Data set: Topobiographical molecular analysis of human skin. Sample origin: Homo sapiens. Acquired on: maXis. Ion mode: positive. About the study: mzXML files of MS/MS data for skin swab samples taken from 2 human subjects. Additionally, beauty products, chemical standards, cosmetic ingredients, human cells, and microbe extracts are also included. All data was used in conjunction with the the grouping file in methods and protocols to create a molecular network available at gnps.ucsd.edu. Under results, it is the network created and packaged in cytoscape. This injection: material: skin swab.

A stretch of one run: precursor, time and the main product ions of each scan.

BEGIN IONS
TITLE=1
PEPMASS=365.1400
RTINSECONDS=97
121.0413 7
151.0368 8
155.9681 7
167.0691 15
168.0753 7
181.0682 6
245.0685 8
349.1459 8
362.2152 7
365.1370 100
END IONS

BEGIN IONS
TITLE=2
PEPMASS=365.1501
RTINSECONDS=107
109.9842 96
140.0789 92
147.0746 80
183.0720 92
207.0575 84
232.0949 88
234.1165 88
256.1019 88
314.1484 100
359.2093 88
END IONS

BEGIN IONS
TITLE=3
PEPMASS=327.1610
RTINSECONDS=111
130.0531 8
166.0869 11
249.2556 18
267.2639 46
268.2631 11
270.1163 9
285.2775 100
286.2792 40
303.2910 15
309.1530 13
END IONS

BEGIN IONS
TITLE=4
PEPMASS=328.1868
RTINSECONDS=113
95.0855 15
125.0960 10
197.0426 10
263.0944 9
267.2678 25
285.2751 100
286.2809 17
294.1844 16
303.2888 21
313.1834 14
END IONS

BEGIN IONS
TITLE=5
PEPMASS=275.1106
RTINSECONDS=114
95.0588 9
142.0461 8
143.1144 8
216.1231 13
235.1176 8
242.0925 8
246.1205 8
263.0976 8
273.1502 8
275.1079 100
END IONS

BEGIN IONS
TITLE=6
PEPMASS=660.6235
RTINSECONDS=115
156.0746 15
167.0832 8
199.0684 8
412.1691 8
471.2245 9
493.2212 11
625.2608 9
654.9481 8
655.2795 8
660.6208 100
END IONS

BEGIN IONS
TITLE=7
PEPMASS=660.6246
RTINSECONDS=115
110.0702 11
310.1016 12
325.1468 12
492.7310 20
543.2708 11
654.6082 11
655.2864 11
656.6445 9
658.5717 15
660.6176 100
END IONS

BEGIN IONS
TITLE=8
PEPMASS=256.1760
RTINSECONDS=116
103.0735 13
117.0886 8
131.1079 9
133.0833 77
134.0863 18
135.1201 9
177.1125 17
237.2212 12
239.1468 100
240.1530 34
END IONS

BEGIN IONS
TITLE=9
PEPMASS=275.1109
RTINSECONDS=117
118.0629 7
186.0184 6
188.0727 9
198.0400 6
204.8915 6
216.1173 8
217.1092 10
257.2411 14
260.1261 6
275.1082 100
END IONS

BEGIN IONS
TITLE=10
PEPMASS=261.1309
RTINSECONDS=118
118.0661 2
130.0596 1
140.0509 2
188.0695 10
205.0935 4
207.1386 1
216.1099 5
240.1260 2
252.0043 1
261.1300 100
END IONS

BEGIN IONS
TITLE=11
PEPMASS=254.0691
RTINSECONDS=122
109.0293 10
127.0056 9
129.0866 11
132.0673 9
138.0512 10
173.1521 9
174.1013 100
175.1056 13
218.0888 11
247.2238 10
END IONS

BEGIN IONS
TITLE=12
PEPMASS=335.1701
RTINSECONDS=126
91.0547 8
110.0675 13
130.0618 11
149.0517 8
188.0702 12
237.0824 7
280.1105 7
298.1199 11
333.1432 10
335.1661 100
END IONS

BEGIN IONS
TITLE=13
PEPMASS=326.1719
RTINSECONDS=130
123.1170 5
130.0687 7
201.1806 6
206.1286 5
280.1638 32
285.2785 19
286.2782 24
303.2808 6
309.1398 6
326.1696 100
END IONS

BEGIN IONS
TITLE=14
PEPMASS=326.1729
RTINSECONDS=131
105.0269 8
110.0700 36
147.1164 9
231.0571 8
265.2499 8
280.1653 33
285.2771 42
286.2798 23
303.2889 9
326.1698 100
END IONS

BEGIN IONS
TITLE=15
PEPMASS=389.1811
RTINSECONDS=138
101.1072 8
187.0955 11
197.1290 9
200.0598 8
204.1254 10
265.1267 9
293.0612 8
324.6547 8
345.2323 8
389.1754 100
END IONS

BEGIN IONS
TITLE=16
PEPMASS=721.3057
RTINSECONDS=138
185.0800 100
197.1255 29
209.0807 25
227.0908 24
243.1313 89
281.1001 23
299.1091 22
317.1194 35
347.1324 29
348.1310 19
END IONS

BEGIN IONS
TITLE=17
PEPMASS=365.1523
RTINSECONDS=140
121.0390 11
129.1030 12
167.0674 20
185.1303 13
223.1090 11
231.1112 16
285.0908 12
304.0886 12
310.1686 11
363.1619 100
END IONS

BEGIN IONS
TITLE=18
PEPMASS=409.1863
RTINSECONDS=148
109.0252 13
119.0459 9
124.0383 11
125.0433 8
250.0687 18
268.0817 44
316.1214 8
371.2076 9
407.1923 10
409.1803 100
END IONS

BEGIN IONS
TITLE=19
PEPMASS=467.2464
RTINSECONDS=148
159.0721 7
277.0382 7
280.1343 7
283.1104 9
283.1454 10
307.1089 7
320.1071 8
368.1342 7
465.2192 8
467.2449 100
END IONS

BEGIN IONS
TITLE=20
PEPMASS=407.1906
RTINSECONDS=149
120.0805 5
124.0364 5
164.0857 5
250.0699 6
268.0746 5
383.2364 5
391.2476 5
404.2100 5
405.1693 8
407.1883 100
END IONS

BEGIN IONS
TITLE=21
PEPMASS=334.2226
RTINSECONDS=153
105.0316 10
107.0492 9
121.0412 12
149.0582 18
160.1298 8
215.1259 64
219.1355 11
252.0771 7
295.0798 9
334.2202 100
END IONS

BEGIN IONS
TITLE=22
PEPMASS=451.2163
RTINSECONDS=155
134.0349 6
135.0380 6
167.0354 6
176.1235 6
251.1151 6
268.0972 7
363.1046 7
442.6978 6
444.2637 6
451.2144 100
END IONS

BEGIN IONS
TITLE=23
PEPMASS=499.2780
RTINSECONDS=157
111.0428 9
133.0860 26
137.0591 43
155.0670 15
213.0905 10
221.1405 10
261.1336 14
271.0945 46
305.1553 14
499.2726 100
END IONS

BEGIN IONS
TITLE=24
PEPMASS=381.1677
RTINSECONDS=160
121.0400 10
139.0498 15
179.0723 6
318.1747 7
319.1598 9
338.1699 8
363.1455 16
364.1579 10
379.1731 8
381.1639 100
END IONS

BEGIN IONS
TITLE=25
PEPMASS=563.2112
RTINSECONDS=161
184.1092 10
185.0465 10
249.0842 9
265.1262 11
268.1592 11
300.0838 9
323.0736 10
337.1060 13
555.7432 10
563.2078 100
END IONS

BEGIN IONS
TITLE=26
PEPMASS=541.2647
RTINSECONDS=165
181.0468 31
199.0558 13
219.1003 15
237.1066 8
267.1513 13
303.1279 8
343.1002 13
499.2697 7
539.2593 8
541.2602 100
END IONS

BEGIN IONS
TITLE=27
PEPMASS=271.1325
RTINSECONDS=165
163.1143 8
189.0439 10
206.0858 7
210.1528 8
233.0686 14
239.1410 7
251.0701 9
251.1319 8
269.1324 9
271.1284 100
END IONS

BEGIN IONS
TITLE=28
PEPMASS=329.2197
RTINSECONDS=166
149.0583 18
155.1030 8
158.0918 10
175.1180 7
209.1207 6
271.1006 10
293.1193 7
312.1856 6
327.2164 8
329.2173 100
END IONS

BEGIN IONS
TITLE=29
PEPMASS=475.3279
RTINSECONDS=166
149.0593 11
151.0378 9
174.9935 8
192.0999 12
207.0661 8
207.1348 12
299.6981 8
355.1626 9
373.1638 9
475.3253 100
END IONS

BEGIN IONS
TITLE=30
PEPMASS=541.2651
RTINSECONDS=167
205.0826 7
219.1015 13
226.1155 8
268.1559 7
283.1512 11
481.2609 20
525.6135 9
539.1946 7
539.2649 100
541.2623 25
END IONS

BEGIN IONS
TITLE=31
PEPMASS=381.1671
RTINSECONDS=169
91.0556 6
93.0463 6
121.0387 26
149.0979 6
307.1190 7
363.1515 43
364.1564 6
365.1590 9
379.1804 7
381.1631 100
END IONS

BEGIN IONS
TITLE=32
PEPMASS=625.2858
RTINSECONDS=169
193.0691 10
195.0855 10
197.0774 51
209.0777 11
283.1539 12
285.1174 14
297.1620 10
365.1358 14
431.7104 11
625.2808 100
END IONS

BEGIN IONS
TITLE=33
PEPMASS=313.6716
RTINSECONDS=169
149.0586 89
151.0382 100
170.0785 28
186.0842 28
233.0656 67
278.0846 30
293.1682 34
296.0810 32
305.1528 68
311.1344 30
END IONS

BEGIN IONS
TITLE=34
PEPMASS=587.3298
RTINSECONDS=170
99.0408 14
111.0430 14
129.1024 13
181.0510 17
247.0923 14
287.1460 15
305.1575 15
349.1836 15
585.2866 53
587.3251 100
END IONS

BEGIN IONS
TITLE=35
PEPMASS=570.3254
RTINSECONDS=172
181.0422 33
189.0827 52
219.1027 74
237.1151 36
272.1230 29
285.1284 30
295.0799 25
307.1490 60
361.1615 100
570.3179 97
END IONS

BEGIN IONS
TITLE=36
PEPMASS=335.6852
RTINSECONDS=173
208.1020 14
233.0679 18
252.1268 16
305.1571 19
316.1803 34
316.6794 21
324.6933 16
327.1704 100
327.6724 21
328.1750 13
END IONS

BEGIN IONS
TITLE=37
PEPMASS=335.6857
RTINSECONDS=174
111.0430 10
133.0851 22
150.0641 9
230.1106 15
252.1231 17
305.1588 9
316.1790 35
316.6818 12
327.1707 100
327.6732 36
END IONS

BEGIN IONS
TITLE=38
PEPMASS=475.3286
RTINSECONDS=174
145.0524 13
151.0418 13
205.0732 10
205.9891 10
257.1053 9
257.1276 11
387.1614 9
457.0651 10
459.2711 15
475.3236 100
END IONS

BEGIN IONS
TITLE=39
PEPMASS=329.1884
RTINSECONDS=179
133.0852 83
144.0754 37
177.1108 50
199.1232 31
221.1359 39
232.1285 36
318.1941 47
318.6969 62
319.1968 30
329.1874 100
END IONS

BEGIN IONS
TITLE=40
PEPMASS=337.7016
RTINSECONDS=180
133.0855 15
166.0899 16
177.1117 24
188.1035 21
232.1282 29
318.1948 31
319.2002 13
329.1860 100
329.6884 43
330.1904 15
END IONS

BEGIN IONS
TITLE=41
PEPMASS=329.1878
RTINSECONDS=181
166.0896 41
177.1110 29
209.0925 24
211.0742 39
237.0898 37
275.1060 29
311.1260 100
312.1293 38
318.1959 24
318.6973 27
END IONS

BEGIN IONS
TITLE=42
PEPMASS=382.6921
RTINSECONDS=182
248.1383 62
249.1393 23
310.0845 18
371.1949 47
371.6971 81
372.2018 33
380.1815 19
380.2117 21
381.1815 17
382.6897 100
END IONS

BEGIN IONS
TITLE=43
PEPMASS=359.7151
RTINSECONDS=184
133.0843 24
163.0741 18
166.0894 15
188.1001 12
254.1431 13
340.2084 29
340.7098 23
348.7187 18
351.2000 100
351.7004 42
END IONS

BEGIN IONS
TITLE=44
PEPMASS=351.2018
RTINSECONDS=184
133.0850 72
166.0887 56
177.1108 59
188.1022 38
210.1176 35
232.1278 31
254.1397 31
340.2079 100
340.7097 65
351.1970 94
END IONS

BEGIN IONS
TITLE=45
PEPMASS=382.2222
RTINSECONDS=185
133.0844 30
177.1109 17
197.1075 8
219.1212 32
221.1394 11
241.1370 25
263.1479 23
283.1742 8
305.1590 7
382.2169 100
END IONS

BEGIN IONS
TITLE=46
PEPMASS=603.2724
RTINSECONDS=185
181.0458 16
209.0758 13
245.0657 20
279.0602 16
361.1322 18
415.1645 100
416.1576 24
417.1661 13
431.1357 18
569.1948 12
END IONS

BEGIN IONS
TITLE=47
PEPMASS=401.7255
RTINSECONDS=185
133.0856 16
230.1136 10
296.1524 11
382.2189 30
382.7188 11
390.7305 27
391.2316 18
393.2089 100
393.7120 53
401.7211 18
END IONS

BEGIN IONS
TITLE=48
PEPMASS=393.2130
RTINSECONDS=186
133.0850 40
241.1341 22
252.1241 23
274.1392 20
382.2201 80
382.7210 51
383.2208 28
390.7286 35
391.2309 37
393.2089 100
END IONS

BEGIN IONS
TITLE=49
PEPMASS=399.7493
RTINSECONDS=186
133.0842 12
263.1461 7
382.2189 34
382.7198 21
390.7316 46
391.2333 26
391.7311 8
393.2092 100
393.7119 35
394.2135 8
END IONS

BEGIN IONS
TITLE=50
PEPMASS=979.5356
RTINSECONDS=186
128.0720 5
211.1695 6
245.1365 5
260.9798 5
395.2139 7
437.0224 5
501.2081 12
844.6067 5
975.5493 5
979.5268 100
END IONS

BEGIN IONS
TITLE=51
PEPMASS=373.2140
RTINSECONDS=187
133.0843 51
177.1097 52
188.1022 35
210.1165 27
211.1690 28
221.1377 32
362.2209 100
362.7230 46
370.7343 29
373.2116 73
END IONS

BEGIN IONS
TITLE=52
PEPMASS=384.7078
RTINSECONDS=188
133.0827 19
144.0754 12
188.1007 11
373.2111 44
373.7136 100
374.2137 33
381.7285 10
382.2229 14
383.1844 11
384.7028 88
END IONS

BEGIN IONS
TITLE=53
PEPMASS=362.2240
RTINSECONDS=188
133.0851 86
155.0966 65
163.0737 35
177.1110 100
199.1243 72
221.1359 60
243.1501 40
265.1654 35
309.1889 22
362.2226 96
END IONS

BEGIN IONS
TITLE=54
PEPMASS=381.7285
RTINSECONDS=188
133.0840 20
177.1115 8
188.0989 9
210.1111 10
362.2229 43
362.7258 15
370.7350 28
371.2336 15
373.2119 100
373.7156 29
END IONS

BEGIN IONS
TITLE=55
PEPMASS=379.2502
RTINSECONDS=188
133.0844 11
254.1429 10
277.0970 10
362.2206 40
362.7227 17
370.7332 42
371.1955 10
371.2323 26
373.2112 100
373.7149 30
END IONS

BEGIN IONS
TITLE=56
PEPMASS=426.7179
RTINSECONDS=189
274.1421 13
349.1820 11
415.2213 88
415.7260 100
416.2265 51
416.7287 12
423.7346 27
424.2364 32
424.7393 19
426.7162 94
END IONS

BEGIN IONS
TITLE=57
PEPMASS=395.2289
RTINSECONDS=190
133.0850 40
177.1111 53
221.1368 34
232.1274 23
243.1498 25
254.1405 30
384.2339 93
384.7353 52
392.7468 45
395.2258 100
END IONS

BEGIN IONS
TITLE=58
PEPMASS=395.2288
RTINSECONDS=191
133.0854 75
199.1234 35
210.1153 30
221.1385 41
254.1424 34
384.2335 94
384.7360 42
385.2331 49
393.2516 33
395.2242 100
END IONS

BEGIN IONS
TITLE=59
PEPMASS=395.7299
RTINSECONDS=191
133.0855 90
188.0986 66
210.1125 93
232.1280 82
254.1387 61
384.2338 100
384.7356 58
385.2355 76
393.7438 67
395.7290 69
END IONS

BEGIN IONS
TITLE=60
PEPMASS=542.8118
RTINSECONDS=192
133.0852 14
349.1792 20
523.3054 31
531.8167 53
532.3173 44
534.2960 100
534.7947 39
535.2935 19
540.3252 31
540.8285 19
END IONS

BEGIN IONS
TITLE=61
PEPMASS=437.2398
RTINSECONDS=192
133.0848 37
177.1111 20
252.1256 12
285.1579 13
426.2444 43
426.7464 33
427.2472 15
434.7581 33
435.2597 37
437.2348 100
END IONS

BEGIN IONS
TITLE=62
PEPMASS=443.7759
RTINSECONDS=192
133.0842 11
296.1498 8
426.2455 23
426.7473 11
434.7579 77
435.2588 39
437.2334 100
437.7363 26
438.2397 14
443.7700 16
END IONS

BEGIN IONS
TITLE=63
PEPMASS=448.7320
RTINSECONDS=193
133.0839 11
349.1806 14
437.2331 96
437.7390 56
438.2383 30
438.7397 13
445.7496 29
446.2506 57
446.7481 21
448.7268 100
END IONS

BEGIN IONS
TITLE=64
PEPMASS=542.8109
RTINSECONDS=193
393.1991 24
523.3049 19
523.7991 22
531.8174 27
532.3164 23
534.2936 48
534.7931 51
535.2935 28
540.3280 50
542.8070 100
END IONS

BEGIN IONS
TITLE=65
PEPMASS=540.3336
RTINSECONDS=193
133.0868 38
261.1247 25
393.2073 32
523.3054 31
523.8098 34
531.8188 69
532.3161 54
534.2918 100
534.7997 53
540.3314 53
END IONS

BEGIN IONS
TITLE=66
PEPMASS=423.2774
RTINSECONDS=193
133.0851 20
263.1470 14
406.2458 36
406.7505 19
412.7445 15
414.7594 79
415.2616 53
417.2375 100
417.7387 36
423.2744 30
END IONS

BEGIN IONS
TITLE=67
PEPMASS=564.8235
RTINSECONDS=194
133.0854 22
553.8286 42
554.3318 29
554.8242 26
556.3066 80
556.8086 46
557.3076 20
562.3420 40
562.8433 37
564.8172 100
END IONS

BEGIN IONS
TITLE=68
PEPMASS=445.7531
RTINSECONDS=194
133.0822 4
233.0776 100
234.0800 35
235.0817 5
267.1502 5
434.7548 7
435.2599 5
435.7704 3
437.2287 9
437.7407 4
END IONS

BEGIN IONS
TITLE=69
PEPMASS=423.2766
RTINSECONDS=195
105.0318 23
133.0841 24
149.0578 83
177.1100 27
211.0951 62
406.2487 56
414.7604 83
415.2621 37
417.2354 100
417.7333 34
END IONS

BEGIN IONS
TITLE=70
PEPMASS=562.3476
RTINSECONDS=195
133.0825 16
349.1794 27
353.1860 16
393.2095 16
545.3151 17
553.8254 89
554.3290 46
556.3012 100
556.8041 20
562.3421 89
END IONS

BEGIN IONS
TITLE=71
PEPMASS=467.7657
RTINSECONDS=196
448.2549 35
456.7725 51
457.2686 42
457.7738 21
459.2488 89
459.7486 67
460.2509 21
465.2873 34
465.7847 27
467.7614 100
END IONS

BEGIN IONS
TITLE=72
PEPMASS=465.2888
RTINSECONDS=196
133.0846 11
177.1088 12
391.2026 8
448.2554 20
456.7697 100
457.2719 44
457.7751 12
459.2480 67
459.7517 31
465.2851 58
END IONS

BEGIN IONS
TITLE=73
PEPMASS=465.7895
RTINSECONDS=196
133.0846 16
177.1077 10
393.2098 17
448.2557 18
456.7700 48
457.2711 36
457.7742 16
459.2484 100
459.7490 35
465.7877 31
END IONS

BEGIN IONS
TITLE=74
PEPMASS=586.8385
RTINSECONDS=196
133.0865 14
481.2606 10
567.3279 12
575.8408 35
576.3439 21
578.3232 46
578.8235 25
584.3546 20
584.8569 29
586.8345 100
END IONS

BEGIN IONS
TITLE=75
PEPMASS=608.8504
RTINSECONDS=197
133.0851 42
327.1950 20
365.1284 19
597.8561 40
598.3560 22
600.3347 38
600.8358 29
606.3687 70
606.8740 73
608.8475 100
END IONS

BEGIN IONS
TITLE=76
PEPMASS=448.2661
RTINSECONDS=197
144.0742 16
210.1154 12
428.2620 11
436.7735 33
437.2742 29
439.2524 100
439.7521 66
440.2584 15
445.2844 11
448.2635 45
END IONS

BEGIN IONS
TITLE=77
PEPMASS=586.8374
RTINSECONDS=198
133.0847 10
393.2098 11
575.8431 41
576.3414 12
576.8461 11
578.3212 39
578.8187 21
584.3541 28
584.8559 23
586.8314 100
END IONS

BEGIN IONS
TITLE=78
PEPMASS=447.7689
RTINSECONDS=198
166.0898 20
428.2591 23
436.7751 50
437.2712 29
437.7771 22
439.2530 100
439.7528 46
445.2885 21
445.7852 30
447.7635 93
END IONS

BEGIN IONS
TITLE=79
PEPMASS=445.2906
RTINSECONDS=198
133.0860 16
254.1443 14
428.2643 14
428.7708 17
436.7744 100
437.2347 14
437.2758 40
439.2510 65
439.7566 31
445.2858 47
END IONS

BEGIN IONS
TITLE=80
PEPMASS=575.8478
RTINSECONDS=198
113.0595 17
133.0849 13
137.0593 10
177.1097 17
267.1534 22
365.1328 17
393.2142 11
567.3272 33
567.8265 18
575.8436 100
END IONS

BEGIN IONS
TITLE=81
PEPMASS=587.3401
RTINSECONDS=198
133.0844 33
177.1117 19
575.8412 33
576.3406 48
576.8470 25
578.3209 100
578.8234 48
584.3576 61
584.8549 37
587.3343 99
END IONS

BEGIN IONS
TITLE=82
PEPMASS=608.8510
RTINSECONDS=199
133.0847 11
597.8544 32
598.3551 20
598.8621 8
600.3363 22
600.8346 20
601.3346 12
606.3701 29
606.8687 24
608.8466 100
END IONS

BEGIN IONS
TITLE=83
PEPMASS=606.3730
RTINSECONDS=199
133.0847 33
305.1540 16
349.1791 14
393.2078 16
597.8539 64
598.3593 55
600.3347 79
600.8336 31
601.3368 16
606.3690 100
END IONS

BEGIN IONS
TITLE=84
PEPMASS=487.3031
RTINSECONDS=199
99.0435 22
133.0842 20
437.2348 16
470.2701 17
478.7868 100
479.2884 45
479.7885 22
481.2594 76
481.7614 27
487.2965 100
END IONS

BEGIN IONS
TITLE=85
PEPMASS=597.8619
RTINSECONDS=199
111.0459 8
133.0859 18
151.0397 9
177.1120 8
221.1341 6
265.1393 11
589.3455 25
589.8401 13
590.3491 7
597.8563 100
END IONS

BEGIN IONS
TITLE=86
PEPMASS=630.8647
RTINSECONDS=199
133.0870 16
437.2352 15
619.8679 24
620.3718 21
622.3458 26
622.8514 14
623.3543 16
628.3810 22
628.8845 58
630.8593 100
END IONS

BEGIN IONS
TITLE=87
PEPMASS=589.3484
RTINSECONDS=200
133.0844 13
177.1104 8
221.1366 6
283.1723 4
545.8338 4
578.3156 6
579.3163 5
586.8278 9
587.3372 5
589.3412 100
END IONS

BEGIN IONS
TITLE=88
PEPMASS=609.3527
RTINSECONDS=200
393.2103 17
437.2354 26
597.8585 30
598.3582 32
600.3347 63
600.8333 28
606.3691 40
606.8733 25
607.3688 20
609.3464 100
END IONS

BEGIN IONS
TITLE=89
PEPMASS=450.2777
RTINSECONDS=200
111.0699 18
133.0843 100
177.1103 70
199.1232 62
221.1363 87
243.1498 45
265.1618 19
309.1856 23
448.2268 22
450.2728 97
END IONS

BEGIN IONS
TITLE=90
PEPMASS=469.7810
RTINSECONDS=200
177.1085 23
458.7866 53
459.2876 31
461.2645 100
461.7688 43
462.2674 17
467.2517 17
467.3018 44
467.7990 19
469.7766 99
END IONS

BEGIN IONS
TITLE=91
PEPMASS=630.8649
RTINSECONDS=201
133.0838 11
619.8691 24
620.3686 13
620.8665 8
622.3461 28
622.8487 25
623.3474 10
628.3804 30
628.8829 28
630.8596 100
END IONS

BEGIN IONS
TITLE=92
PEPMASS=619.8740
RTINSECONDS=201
133.0837 11
177.1116 9
305.1529 6
375.1971 6
481.2523 6
525.2874 7
611.3556 17
611.8541 15
612.3570 9
619.8681 100
END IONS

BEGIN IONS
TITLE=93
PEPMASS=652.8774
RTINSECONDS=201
113.0619 18
337.1067 18
437.2353 23
481.2614 22
641.8773 32
644.3535 29
644.8683 17
650.3929 45
650.8965 39
652.8696 100
END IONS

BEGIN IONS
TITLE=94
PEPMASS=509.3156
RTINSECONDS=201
133.0829 20
381.7275 11
481.2624 13
492.2823 17
500.7955 57
501.2984 60
501.7992 21
503.2722 48
503.7775 18
509.3090 100
END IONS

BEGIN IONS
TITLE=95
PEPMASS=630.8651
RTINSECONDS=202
133.0855 8
481.2596 7
619.8687 19
620.3671 10
620.8744 7
622.3454 22
622.8497 14
628.3812 38
628.8823 26
630.8591 100
END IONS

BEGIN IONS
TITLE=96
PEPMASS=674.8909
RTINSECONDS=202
133.0841 14
437.2334 13
481.2624 13
482.2669 8
663.8942 13
666.3712 14
666.8750 9
672.4078 38
672.9086 36
674.8840 100
END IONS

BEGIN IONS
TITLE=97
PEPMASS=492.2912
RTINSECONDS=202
177.1092 44
480.7996 100
481.3010 52
483.2751 83
483.7798 33
484.2850 31
489.3129 77
489.8198 59
490.3039 45
492.2878 92
END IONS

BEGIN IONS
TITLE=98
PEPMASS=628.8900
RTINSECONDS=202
133.0870 44
177.1126 29
261.1308 26
349.1853 26
437.2327 37
619.8669 67
620.3708 39
622.3442 78
622.8515 34
628.8854 100
END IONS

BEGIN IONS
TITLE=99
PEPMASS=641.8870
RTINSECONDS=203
133.0840 12
195.1146 6
221.1399 5
239.1472 5
481.2614 5
633.3689 12
633.8687 10
639.3372 5
640.3130 5
641.8798 100
END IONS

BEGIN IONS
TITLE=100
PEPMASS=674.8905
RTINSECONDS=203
133.0850 30
157.0841 13
327.1952 14
393.2061 14
664.3887 13
666.3777 20
666.8697 14
672.4079 60
672.9031 35
674.8831 100
END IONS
